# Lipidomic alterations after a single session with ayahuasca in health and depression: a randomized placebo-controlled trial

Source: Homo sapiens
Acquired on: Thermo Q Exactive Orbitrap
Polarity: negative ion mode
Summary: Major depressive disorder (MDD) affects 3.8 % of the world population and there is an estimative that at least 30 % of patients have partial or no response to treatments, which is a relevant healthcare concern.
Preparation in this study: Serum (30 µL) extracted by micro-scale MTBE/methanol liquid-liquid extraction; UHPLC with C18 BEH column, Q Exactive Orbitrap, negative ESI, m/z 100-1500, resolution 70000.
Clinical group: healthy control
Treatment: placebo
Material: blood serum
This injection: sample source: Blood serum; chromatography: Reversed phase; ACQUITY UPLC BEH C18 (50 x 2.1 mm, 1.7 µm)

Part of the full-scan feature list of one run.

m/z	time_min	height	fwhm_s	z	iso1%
371.1476	13.00	1.7e5	4	-	-
173.8856	13.01	4.6e5	14	-	-
307.0955	13.01	4.2e5	55	-	-
183.9308	13.01	3.6e5	14	-	-
337.1423	13.01	3.3e5	66	-	-
355.1527	13.01	3.0e5	29	-	-
247.1185	13.01	2.5e5	10	-	-
179.9555	13.01	2.5e5	17	-	-
363.1578	13.01	2.0e5	6	-	-
339.1215	13.01	1.9e5	20	-	-
197.9301	13.02	4.4e5	26	-	-
395.1838	13.02	3.6e5	30	-	-
419.2284	13.02	3.0e5	11	-	-
465.2260	13.02	2.1e5	13	-	-
486.3101	13.02	2.0e5	4	-	-
259.0823	13.04	3.3e5	26	-	-
473.2774	13.04	2.4e5	19	-	-
335.2358	13.04	2.1e5	17	-	-
487.2900	13.04	1.8e5	11	-	-
429.2490	13.04	1.7e5	7	-	-
208.0155	13.04	1.4e5	3	-	-
222.9519	13.05	4.1e5	27	-	-
295.0953	13.05	3.1e5	64	-	-
146.8667	13.05	2.8e5	15	-	-
329.2333	13.05	2.3e5	6	-	-
397.1996	13.05	2.3e5	33	-	-
206.9944	13.05	1.9e5	4	-	-
213.0153	13.05	1.9e5	4	-	-
293.0799	13.06	3.2e5	39	-	-
287.9942	13.06	2.4e5	8	-	-
297.1346	13.06	2.3e5	7	-	-
478.2292	13.06	2.1e5	4	-	-
159.9755	13.07	3.4e5	121	-	-
367.2615	13.07	2.5e5	9	-	-
329.1969	13.07	2.0e5	14	-	-
101.0608	13.07	1.9e5	8	-	-
455.2057	13.07	1.8e5	7	-	-
295.8198	13.07	1.8e5	6	-	-
489.2477	13.08	3.7e5	28	-	-
243.0872	13.08	3.5e5	102	-	-
